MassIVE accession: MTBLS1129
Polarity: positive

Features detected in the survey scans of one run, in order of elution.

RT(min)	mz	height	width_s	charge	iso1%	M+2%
0.65	175.118	5.9e3	6	-	-	-
0.66	181.057	3.8e3	4	-	-	-
0.66	282.119	1.2e4	3	-	-	-
0.66	150.076	4.6e3	3	-	-	-
0.67	405.205	6.3e3	4	-	-	-
0.68	158.154	1.6e4	3	-	-	-
0.68	130.050	1.6e4	3	-	-	-
0.68	232.013	7.3e3	3	-	-	-
0.68	236.992	2.4e4	4	1	9	-
0.68	136.014	1.4e4	3	-	-	-
0.68	255.006	5.8e3	5	-	-	-
0.68	250.093	4.8e3	2	-	-	-
0.68	278.020	4.0e3	4	-	-	-
0.68	167.995	4.0e3	3	-	-	-
0.68	84.044	3.6e3	3	-	-	-
0.69	290.134	5.8e3	4	1	17	-
0.69	202.519	3.9e3	3	-	-	-
0.70	248.149	1.6e4	5	1	13	-
0.70	223.032	4.3e3	5	-	-	-
0.70	241.153	4.0e3	2	-	-	-
0.72	182.984	4.5e3	13	-	-	-
0.72	241.976	3.6e3	4	-	-	-
0.72	236.073	2.0e4	3	-	-	-
0.72	227.066	4.0e3	4	-	-	-
0.73	272.933	4.1e3	4	-	-	-
0.73	241.979	3.6e3	4	-	-	-
0.73	112.978	4.5e3	11	-	-	-
0.74	255.942	6.5e3	12	-	-	-
0.74	176.555	3.8e3	16	-	-	-
0.74	185.561	3.7e3	10	-	-	-
0.76	129.979	3.9e3	2	-	-	-
0.78	236.073	2.0e4	3	-	-	-
0.78	255.945	6.1e3	3	-	-	-
0.78	232.927	4.7e3	10	-	-	-
0.78	206.048	1.8e4	5	1	9	-
0.78	203.033	6.7e3	7	-	-	-
0.78	130.016	3.9e3	12	-	-	-
0.79	145.001	3.6e3	8	-	-	-
0.81	158.962	8.2e3	5	-	-	-
0.81	213.511	4.2e3	7	-	-	-
0.82	218.977	4.7e3	3	-	-	-
0.82	347.038	7.8e3	7	-	-	-
0.83	203.007	1.3e4	3	-	-	-
0.83	346.019	9.6e3	6	-	-	-
0.83	196.986	6.8e3	6	-	-	-
0.83	380.993	6.6e3	6	-	-	-
0.83	181.025	5.8e3	4	-	-	-
0.83	364.065	5.0e3	6	-	-	-
0.83	180.542	4.6e3	6	-	-	-
0.83	397.008	3.7e3	3	1	22	97
0.83	162.530	1.5e4	6	2	13	-
0.83	264.048	7.1e3	5	-	-	-
0.83	412.980	5.4e3	7	-	-	-
0.84	171.535	2.0e4	6	2	14	-
0.84	313.051	1.3e4	6	1	28	-
0.84	192.007	7.9e3	6	-	-	-
0.84	270.161	7.0e3	3	-	-	-
0.84	210.018	6.6e3	7	-	-	-
0.84	96.961	3.9e3	124	-	-	-
0.84	464.097	4.4e3	4	-	-	-
0.85	283.024	8.6e3	6	-	-	-
0.85	401.047	4.5e3	3	-	-	-
0.85	301.074	3.8e3	11	-	-	-
0.86	156.981	4.9e3	4	-	-	-
0.86	95.049	2.1e4	5	1	8	-
0.86	91.054	1.8e4	4	1	8	-
0.86	317.996	5.0e3	5	1	19	-
0.86	349.983	3.7e3	5	-	-	-
0.87	266.033	2.0e4	4	-	-	-
0.87	204.062	5.3e3	4	-	-	-
0.87	121.064	4.7e3	4	-	-	-
0.87	236.999	4.4e3	4	-	-	-
0.88	257.975	5.0e3	6	-	-	-
0.90	218.977	3.7e3	2	-	-	-
0.90	344.056	5.7e3	5	-	-	-
0.90	180.518	4.5e3	5	-	-	-
0.90	189.520	4.1e3	6	-	-	-
0.91	173.029	8.1e3	3	-	-	-
0.91	322.077	4.8e3	6	-	-	-
0.91	205.996	3.9e3	3	-	-	-
0.91	247.048	3.8e3	2	-	-	-
0.92	86.096	1.1e4	3	-	-	-
0.92	272.960	8.0e3	2	-	-	-
0.92	360.022	5.0e3	6	-	-	-
0.92	132.102	1.1e4	3	1	9	-
0.92	202.039	4.4e3	3	-	-	-
0.93	248.149	1.4e4	7	1	16	-
0.93	205.065	1.3e4	4	-	-	-
0.95	167.011	6.4e3	3	-	-	-
0.95	165.047	8.9e3	39	-	-	-
0.96	236.073	2.5e4	8	-	-	-
0.96	126.991	4.1e3	18	-	-	-
0.96	145.001	4.0e3	8	-	-	-
0.96	182.986	3.6e3	6	-	-	-
0.96	236.070	2.4e4	8	-	-	-
0.96	257.975	5.6e3	4	-	-	-
0.96	145.005	3.8e3	8	-	-	-
0.96	302.154	3.6e3	8	-	-	-
0.96	307.905	3.5e3	5	-	-	-
0.97	176.038	8.5e3	3	-	-	-
0.97	357.078	3.6e3	14	-	-	-
0.97	218.974	4.2e3	6	-	-	-
0.98	267.056	4.8e3	5	-	-	-
1.00	260.195	8.1e3	3	1	17	-
1.00	301.142	6.3e3	3	-	-	-
1.00	275.090	5.3e3	3	-	-	-
1.00	318.015	3.6e3	4	-	-	-
1.00	200.076	5.7e3	4	-	-	-
1.00	319.153	5.3e3	3	1	16	-
1.00	432.235	4.1e3	2	-	-	-
1.00	327.054	3.7e3	5	-	-	-
1.00	470.182	3.6e3	3	-	-	-
1.01	234.062	6.8e3	4	-	-	-
1.01	300.007	6.7e3	4	-	-	-
1.01	232.027	3.7e3	4	-	-	-
1.01	217.059	3.6e3	4	-	-	-
1.01	170.066	3.9e3	6	-	-	-
1.01	359.040	3.7e3	4	-	-	-
1.02	141.000	2.5e4	7	-	-	-
1.02	77.037	2.1e4	2	-	-	-
1.02	198.939	2.0e4	1	-	-	-
1.02	273.951	1.4e4	3	-	-	-
1.02	220.872	1.4e4	3	-	-	-
1.02	194.154	1.3e4	25	-	-	-
1.02	231.907	1.1e4	26	-	-	-
1.02	427.998	3.9e3	2	-	-	-
1.03	385.125	6.4e3	6	1	30	-
1.03	288.204	3.8e3	2	1	15	-
1.04	307.084	2.5e4	5	2	25	-
1.04	326.054	9.9e3	5	2	29	-
1.05	339.076	7.8e3	4	1	17	-
1.06	239.966	3.7e3	19	-	-	-
1.06	272.933	5.0e3	3	-	-	-
1.06	129.980	4.3e3	9	-	-	-
1.06	145.006	4.2e3	2	-	-	-
1.07	218.977	4.6e3	6	-	-	-
1.08	255.010	3.8e3	8	-	-	-
1.09	236.995	4.9e3	7	-	-	-
1.10	159.969	1.2e4	77	-	-	-
1.10	189.007	7.8e3	4	-	-	-
1.10	126.994	4.5e3	4	-	-	-
1.11	158.962	8.2e3	32	-	-	-
1.13	195.963	6.0e3	9	-	-	-
1.13	182.984	4.5e3	30	-	-	-
1.13	130.016	4.1e3	3	-	-	-
1.14	255.945	9.4e3	2	-	-	-
1.14	255.006	3.7e3	4	-	-	-
1.15	216.086	3.5e3	6	-	-	-
1.17	130.967	1.6e4	85	-	-	-
1.17	241.983	4.0e3	3	-	-	-
1.17	175.047	3.9e3	5	-	-	-
1.18	111.010	5.1e3	78	-	-	-
1.18	218.977	4.6e3	3	-	-	-
1.19	288.204	6.6e3	3	-	-	-
1.19	146.975	3.8e3	17	-	-	-
1.20	288.200	7.3e3	4	-	-	-
1.20	274.965	4.3e3	3	-	-	-
1.21	255.942	8.7e3	4	-	-	-
1.23	272.933	5.5e3	13	-	-	-
1.23	274.968	3.8e3	2	-	-	-
1.23	167.550	3.7e3	36	-	-	-
1.24	269.106	5.7e3	2	1	18	-
1.24	236.995	4.5e3	3	-	-	-
1.24	185.561	4.0e3	39	-	-	-
1.25	290.085	1.3e4	5	-	-	-
1.25	255.010	3.8e3	2	-	-	-
1.25	136.062	2.2e4	5	-	-	-
1.26	218.977	4.7e3	3	-	-	-
1.26	255.945	8.4e3	4	-	-	-
1.26	208.944	4.7e3	109	-	-	-
1.28	348.069	1.2e4	6	1	11	-
1.28	112.006	5.6e3	76	-	-	-
1.28	145.005	4.0e3	2	-	-	-
1.28	257.975	7.2e3	16	-	-	-
1.28	220.166	3.6e3	3	-	-	-
1.29	218.145	2.5e4	4	-	-	-
1.30	195.962	5.4e3	17	-	-	-
1.31	257.979	7.6e3	2	-	-	-
1.31	218.974	4.9e3	18	-	-	-
1.31	307.907	3.8e3	33	-	-	-
1.31	167.550	3.5e3	30	-	-	-
1.32	145.001	4.5e3	17	-	-	-
1.32	236.999	4.5e3	2	-	-	-
1.33	279.910	3.7e3	11	1	31	-
1.34	185.115	6.6e3	16	-	-	-
1.34	241.979	3.8e3	2	-	-	-
1.35	289.927	4.2e3	62	-	-	-
1.35	236.999	5.5e3	2	-	-	-
1.36	218.151	1.4e4	4	-	-	-
1.36	255.942	8.7e3	8	-	-	-
1.37	218.974	4.7e3	9	-	-	-
1.37	255.010	4.3e3	6	-	-	-
1.37	239.101	3.5e3	5	-	-	-
1.39	130.016	3.9e3	6	-	-	-
1.39	257.975	6.8e3	8	-	-	-
1.39	195.959	5.4e3	5	-	-	-
1.40	268.123	4.1e3	5	-	-	-
1.41	261.898	3.6e3	4	-	-	-
1.41	231.907	6.4e3	10	-	-	-
1.43	309.043	6.7e3	9	-	-	-
1.45	236.999	4.5e3	5	-	-	-
1.46	322.053	1.4e4	8	-	-	-
1.46	135.030	1.4e4	6	-	-	-
1.46	308.046	9.7e3	9	-	-	-
1.46	337.062	4.3e3	6	-	-	-
1.46	368.050	1.1e4	6	-	-	-
1.46	255.942	7.1e3	4	-	-	-
1.46	429.067	6.0e3	8	1	19	-
1.46	638.108	3.6e3	5	1	31	-
1.47	371.050	1.3e4	7	1	23	-
1.47	193.003	7.6e3	6	-	-	-
1.47	483.000	5.0e3	3	1	29	-
1.47	205.022	4.0e3	7	-	-	-
1.47	119.035	1.2e4	6	-	-	-
1.47	559.392	8.3e3	3	-	-	-
1.47	269.089	7.5e3	6	-	-	-
1.47	370.028	6.3e3	6	-	-	-
1.47	388.039	5.1e3	6	-	-	-
1.48	229.152	6.4e3	6	-	-	-
1.48	412.076	6.2e3	8	-	-	-
1.48	154.021	5.8e3	7	2	14	-
1.48	159.027	1.9e4	8	-	-	-
1.48	272.936	4.8e3	3	-	-	-
1.52	198.938	1.8e4	1	-	-	-
1.52	77.036	1.7e4	2	-	-	-
1.52	285.098	1.5e4	2	-	-	-
1.52	163.026	1.5e4	2	-	-	-
1.52	100.110	1.3e4	2	-	-	-
1.52	188.913	8.4e3	2	-	-	-
1.52	368.843	7.5e3	2	-	-	-
1.52	101.950	7.4e3	24	-	-	-
1.52	88.957	5.9e3	2	-	-	-
1.52	302.076	4.1e3	2	-	-	-
1.52	361.859	3.6e3	1	-	-	-
1.53	272.933	5.7e3	8	-	-	-
1.53	239.966	4.6e3	30	-	-	-
1.54	236.995	4.5e3	4	-	-	-
1.54	325.915	3.9e3	47	-	-	-
1.55	160.076	1.1e4	4	-	-	-
1.56	255.006	4.1e3	4	-	-	-
1.56	216.086	3.8e3	3	-	-	-
1.57	215.092	8.0e3	127	-	-	-
1.60	185.116	6.6e3	4	-	-	-
1.61	231.907	6.2e3	5	-	-	-
1.61	130.015	4.4e3	3	-	-	-
1.61	220.169	3.6e3	2	-	-	-
1.62	182.986	4.2e3	14	-	-	-
1.62	274.965	3.9e3	5	-	-	-
1.63	241.979	3.8e3	3	-	-	-
1.65	220.166	3.7e3	15	-	-	-
1.65	218.974	5.1e3	4	-	-	-
1.66	173.078	1.3e4	5	-	-	-
1.66	236.999	4.0e3	3	-	-	-
1.66	241.976	3.7e3	3	-	-	-
1.67	195.961	5.5e3	17	-	-	-
1.67	255.010	3.6e3	1	-	-	-
1.67	239.966	4.2e3	2	-	-	-
1.67	307.904	3.7e3	19	-	-	-
1.68	146.975	3.9e3	21	-	-	-
1.69	218.151	1.4e4	21	-	-	-
1.69	290.086	1.3e4	6	-	-	-
1.69	306.061	8.9e3	5	-	-	-
1.69	272.933	5.7e3	13	-	-	-
1.70	158.961	8.0e3	10	-	-	-
1.71	203.034	1.0e4	52	-	-	-
1.71	220.023	8.0e3	24	-	-	-
1.71	145.004	4.6e3	6	-	-	-
1.71	239.969	3.9e3	3	-	-	-
1.71	279.910	3.9e3	6	-	-	-
1.71	255.006	3.8e3	3	-	-	-
1.72	118.122	1.1e4	50	-	-	-
1.72	257.975	7.9e3	46	-	-	-
1.72	357.078	3.8e3	48	1	26	-
1.73	187.056	6.6e3	52	-	-	-
1.74	162.007	5.2e3	72	-	-	-
1.74	273.954	1.5e4	78	-	-	-
1.74	274.965	4.2e3	14	-	-	-
1.74	185.559	3.8e3	12	-	-	-
1.75	79.018	9.7e3	52	-	-	-
1.75	130.016	4.6e3	10	-	-	-
1.76	293.074	5.2e3	5	1	17	-
1.76	255.010	3.6e3	3	-	-	-
1.77	291.050	1.9e4	4	-	-	-
1.77	159.027	1.1e4	4	-	-	-
1.77	134.117	1.4e4	8	1	9	-
1.77	145.000	4.6e3	14	-	-	-
1.79	316.053	5.8e3	5	-	-	-
1.79	353.214	4.3e3	3	-	-	-
1.80	362.089	4.5e3	3	-	-	-
1.80	241.983	3.9e3	3	-	-	-
1.81	290.945	8.7e3	6	-	-	-
1.81	297.110	3.6e3	3	-	-	-
1.82	412.252	4.4e3	3	1	38	-
1.82	297.105	3.8e3	2	-	-	-
1.82	417.205	1.2e4	2	-	-	-
1.82	283.130	9.6e3	3	-	-	-
1.83	160.987	1.7e4	231	-	-	-
1.83	192.064	4.5e3	3	-	-	-
1.83	246.206	2.2e4	3	-	-	-
1.83	255.945	9.4e3	3	-	-	-
1.83	185.023	8.4e3	47	-	-	-
1.83	126.988	4.8e3	5	-	-	-
1.84	218.974	4.7e3	8	-	-	-
1.84	195.965	3.9e3	3	-	-	-
1.85	239.966	5.1e3	9	-	-	-
1.85	370.137	4.0e3	3	-	-	-
1.86	351.164	1.3e4	3	2	34	-
1.86	165.047	7.5e3	21	-	-	-
1.86	309.663	5.0e3	2	-	-	-
1.86	290.169	4.0e3	2	-	-	-
1.86	147.035	3.6e3	7	-	-	-
1.86	195.961	4.1e3	24	-	-	-
1.86	167.547	3.7e3	8	-	-	-
1.87	346.034	1.2e4	2	2	22	-
1.87	167.012	1.1e4	24	-	-	-
1.87	355.038	9.9e3	2	2	24	-
1.87	136.062	9.2e3	3	-	-	-
1.87	327.059	8.4e3	2	2	30	-
1.87	630.086	5.8e3	3	1	27	-
1.87	358.207	5.0e3	2	3	58	-
1.87	247.163	4.1e3	3	-	-	-
1.87	334.519	3.8e3	2	-	-	-
1.87	152.056	1.3e4	3	-	-	-
1.87	542.063	9.2e3	2	-	-	-
1.87	112.050	8.9e3	2	-	-	-
1.87	653.107	5.2e3	2	1	29	-
1.88	406.699	5.3e3	2	-	-	-
1.88	124.085	4.6e3	6	-	-	-
1.88	354.029	4.2e3	3	-	-	-
1.88	153.040	4.2e3	2	-	-	-
1.88	587.170	3.6e3	1	-	-	-
1.88	494.253	5.6e3	2	-	-	-
1.88	247.167	4.4e3	3	-	-	-
1.88	270.504	3.9e3	3	-	-	-
1.88	241.976	3.7e3	2	-	-	-
1.88	715.715	3.6e3	4	-	-	-
1.89	360.967	2.2e4	3	1	11	-
1.89	698.728	2.0e4	3	1	13	-
1.89	658.738	1.1e4	2	-	-	-
1.89	348.394	8.0e3	3	2	24	-
1.89	347.879	5.5e3	3	-	-	-
1.89	335.869	5.0e3	4	-	-	-
1.89	326.866	4.7e3	3	-	-	-
1.89	356.886	4.6e3	3	-	-	-
1.89	674.713	4.1e3	3	-	-	-
1.89	339.390	3.9e3	4	2	32	-
1.89	713.879	3.8e3	3	-	-	-
1.89	263.068	1.8e4	4	1	12	-
1.89	398.357	5.0e3	3	-	-	-
1.89	493.291	4.6e3	2	-	-	-
1.89	682.748	4.6e3	4	1	27	21
1.89	504.283	4.2e3	2	-	-	-
1.89	716.734	4.0e3	3	-	-	-
1.89	365.388	3.8e3	4	-	-	-
1.90	333.174	9.4e3	2	-	-	-
1.90	652.728	9.3e3	3	-	-	-
1.90	245.058	5.1e3	3	-	-	-
1.90	102.046	1.6e4	2	-	-	-
1.90	91.054	1.6e4	2	1	9	-
1.90	369.111	1.5e4	2	-	-	-
1.90	119.071	1.3e4	2	-	-	-
1.90	93.070	1.0e4	2	-	-	-
1.90	204.033	7.8e3	2	-	-	-
1.90	486.284	7.6e3	2	2	52	-
1.90	391.092	3.7e3	2	-	-	-
1.91	246.206	2.1e4	2	-	-	-
1.91	77.038	9.6e3	2	-	-	-
1.91	333.991	8.8e3	3	-	-	-
1.91	188.069	7.9e3	2	-	-	-
1.91	302.000	7.4e3	3	-	-	-
1.91	234.062	6.0e3	2	-	-	-
1.91	117.056	4.2e3	3	-	-	-
1.91	497.273	3.9e3	3	2	53	-
1.91	310.173	6.1e3	7	-	-	-
1.93	306.052	3.6e3	2	-	-	-
1.93	367.151	2.2e4	3	1	19	-
1.93	336.068	1.7e4	2	1	13	-
1.93	329.204	5.2e3	2	-	-	-
1.93	385.345	4.3e3	3	-	-	-
1.93	244.165	4.1e3	3	-	-	-
1.93	207.639	3.8e3	2	-	-	-
1.94	236.999	4.4e3	2	-	-	-
1.95	118.122	7.7e3	22	-	-	-
1.96	216.197	7.2e3	2	-	-	-
1.96	240.102	7.1e3	2	-	-	-
1.96	480.255	6.6e3	2	-	-	-
1.96	255.942	1.1e4	8	-	-	-
1.96	342.166	5.7e3	2	-	-	-
1.96	295.162	5.0e3	1	2	36	-
1.96	241.979	3.9e3	3	-	-	-
1.97	250.093	1.2e4	2	-	-	-
1.97	346.964	1.1e4	2	-	-	-
1.97	347.214	8.6e3	3	-	-	-
1.97	733.872	3.8e3	2	-	-	-
1.97	462.617	3.7e3	1	-	-	-
1.97	236.073	9.8e3	4	-	-	-
1.97	314.129	9.7e3	2	-	-	-
1.97	263.596	9.0e3	2	-	-	-
1.97	409.893	7.1e3	2	-	-	-
1.97	272.933	6.1e3	9	-	-	-
